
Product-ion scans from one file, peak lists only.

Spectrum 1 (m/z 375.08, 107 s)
mz | I(rel)
:-: | :-:
85.09 | 185
88.64 | 190
142.78 | 171
177.06 | 210
216.42 | 999
240.03 | 172
243.60 | 173
258.62 | 192
352.84 | 196

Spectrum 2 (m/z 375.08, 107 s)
mz | I(rel)
:-: | :-:
65.23 | 952
69.66 | 748
82.63 | 713
181.77 | 976
226.95 | 886
309.08 | 853
364.57 | 999

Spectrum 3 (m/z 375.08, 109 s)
mz | I(rel)
:-: | :-:
57.21 | 666
78.60 | 973
89.77 | 711
90.27 | 759
147.03 | 757
217.29 | 894
221.30 | 999
244.15 | 927
290.80 | 919
323.46 | 769
328.41 | 815
337.39 | 758

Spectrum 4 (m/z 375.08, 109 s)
mz | I(rel)
:-: | :-:
50.19 | 879
58.15 | 759
61.63 | 835
79.44 | 720
123.35 | 939
127.20 | 999
158.20 | 864
218.88 | 920
221.31 | 954
281.43 | 996
295.94 | 955
356.50 | 866

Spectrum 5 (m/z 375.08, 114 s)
mz | I(rel)
:-: | :-:
50.33 | 178
53.22 | 166
78.73 | 171
91.28 | 190
117.63 | 178
216.43 | 999
255.79 | 221
304.43 | 193
324.94 | 194

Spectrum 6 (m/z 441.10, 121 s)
mz | I(rel)
:-: | :-:
54.41 | 30
56.15 | 29
71.01 | 55
73.61 | 30
93.03 | 412
93.29 | 33
95.05 | 68
106.51 | 33
123.04 | 999
131.59 | 31
137.02 | 165
202.85 | 31
221.30 | 40

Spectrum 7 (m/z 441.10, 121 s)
mz | I(rel)
:-: | :-:
57.42 | 31
59.08 | 38
123.04 | 477
137.02 | 872
151.00 | 37
154.02 | 38
178.52 | 35
208.89 | 41
215.81 | 198
215.83 | 63
281.07 | 999
405.12 | 164

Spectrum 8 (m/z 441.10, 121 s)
mz | I(rel)
:-: | :-:
52.19 | 42
63.46 | 44
88.70 | 51
93.03 | 224
93.34 | 40
101.02 | 58
123.04 | 999
137.02 | 922
141.82 | 42
143.11 | 53
281.07 | 195
378.81 | 50

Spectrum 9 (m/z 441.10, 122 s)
mz | I(rel)
:-: | :-:
50.37 | 82
51.79 | 87
59.20 | 83
76.91 | 84
90.45 | 89
93.03 | 92
123.04 | 679
137.02 | 890
214.27 | 86
215.82 | 585
281.07 | 999
282.41 | 85
348.24 | 87
356.70 | 81
380.75 | 85
405.12 | 146

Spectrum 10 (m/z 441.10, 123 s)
mz | I(rel)
:-: | :-:
53.97 | 70
69.96 | 88
93.03 | 87
114.17 | 84
123.04 | 999
130.83 | 72
137.02 | 737

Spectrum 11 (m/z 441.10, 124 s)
mz | I(rel)
:-: | :-:
68.57 | 143
123.04 | 282
137.02 | 647
147.20 | 118
149.47 | 145
174.95 | 133
215.82 | 999
252.90 | 135
281.07 | 757
297.75 | 130
369.94 | 177
421.52 | 141

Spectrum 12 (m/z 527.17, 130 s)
mz | I(rel)
:-: | :-:
57.62 | 141
62.13 | 131
78.00 | 157
139.52 | 158
215.26 | 284
215.28 | 999
304.28 | 227
328.33 | 149
444.46 | 164

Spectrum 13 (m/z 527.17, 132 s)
mz | I(rel)
:-: | :-:
56.24 | 738
62.98 | 728
109.08 | 801
116.06 | 969
118.94 | 850
195.64 | 858
221.30 | 842
221.89 | 796
221.91 | 912
242.68 | 787
317.67 | 822
424.48 | 999

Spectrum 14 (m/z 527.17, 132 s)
mz | I(rel)
:-: | :-:
51.66 | 152
55.62 | 150
60.41 | 167
62.95 | 172
109.96 | 207
117.17 | 162
215.27 | 999
215.29 | 480
259.48 | 222
409.43 | 190

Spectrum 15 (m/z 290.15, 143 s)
mz | I(rel)
:-: | :-:
50.45 | 461
56.92 | 517
70.82 | 537
89.97 | 473
103.82 | 482
104.53 | 473
134.01 | 541
201.50 | 533
217.55 | 999
260.10 | 559

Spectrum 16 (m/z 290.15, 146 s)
mz | I(rel)
:-: | :-:
50.13 | 548
50.32 | 492
59.65 | 641
74.18 | 654
113.04 | 618
142.01 | 676
144.14 | 642
161.54 | 717
221.30 | 999

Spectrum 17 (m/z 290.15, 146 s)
mz | I(rel)
:-: | :-:
133.11 | 657
205.64 | 710
221.31 | 999

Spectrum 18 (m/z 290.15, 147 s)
mz | I(rel)
:-: | :-:
64.20 | 334
85.85 | 342
90.00 | 323
128.17 | 349
217.54 | 639
217.57 | 999

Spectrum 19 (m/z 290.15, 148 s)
mz | I(rel)
:-: | :-:
65.75 | 409
68.14 | 461
70.36 | 413
92.86 | 478
109.00 | 529
109.69 | 601
217.54 | 999
217.57 | 632
233.88 | 470

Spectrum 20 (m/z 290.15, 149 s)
mz | I(rel)
:-: | :-:
67.75 | 544
221.30 | 999
286.66 | 568

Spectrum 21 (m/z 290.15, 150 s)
mz | I(rel)
:-: | :-:
77.81 | 656
221.30 | 999

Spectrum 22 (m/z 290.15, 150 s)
mz | I(rel)
:-: | :-:
52.39 | 622
53.17 | 717
74.45 | 621
83.42 | 594
111.45 | 815
131.28 | 730
221.30 | 999
238.23 | 911
264.48 | 824

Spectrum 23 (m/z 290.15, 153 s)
mz | I(rel)
:-: | :-:
52.84 | 604
62.35 | 679
73.19 | 584
73.19 | 782
75.74 | 659
123.82 | 661
192.98 | 623
204.26 | 711
213.51 | 664
221.29 | 999

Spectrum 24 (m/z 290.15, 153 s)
mz | I(rel)
:-: | :-:
50.26 | 188
62.43 | 176
65.44 | 186
82.81 | 215
111.64 | 210
130.66 | 215
156.39 | 232
202.90 | 232
217.55 | 999
269.37 | 235

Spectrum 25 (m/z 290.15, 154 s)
mz | I(rel)
:-: | :-:
56.91 | 627
61.73 | 792
87.02 | 777
87.09 | 696
92.06 | 731
92.24 | 689
124.63 | 999
181.12 | 763
221.29 | 816
221.31 | 836

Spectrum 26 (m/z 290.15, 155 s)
mz | I(rel)
:-: | :-:
62.42 | 210
76.62 | 229
81.69 | 197
89.26 | 230
96.51 | 256
100.81 | 202
107.01 | 225
139.08 | 201
191.10 | 207
217.55 | 999

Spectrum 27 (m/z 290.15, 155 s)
mz | I(rel)
:-: | :-:
82.74 | 699
97.18 | 746
99.08 | 771
117.99 | 724
123.72 | 825
168.86 | 874
183.44 | 800
221.31 | 999
255.71 | 844
276.12 | 722

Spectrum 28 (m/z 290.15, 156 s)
mz | I(rel)
:-: | :-:
52.00 | 832
53.51 | 809
59.58 | 711
62.44 | 760
66.33 | 796
72.16 | 747
108.08 | 822
221.31 | 999
225.32 | 796

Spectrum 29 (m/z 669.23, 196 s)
mz | I(rel)
:-: | :-:
66.05 | 506
68.29 | 516
79.28 | 599
92.90 | 478
181.74 | 521
194.31 | 541
221.29 | 999
292.60 | 533
296.74 | 594
541.99 | 674

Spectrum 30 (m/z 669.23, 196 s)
mz | I(rel)
:-: | :-:
52.49 | 828
56.55 | 771
87.52 | 825
99.99 | 936
103.35 | 924
172.36 | 861
225.00 | 841
227.62 | 978
267.34 | 999
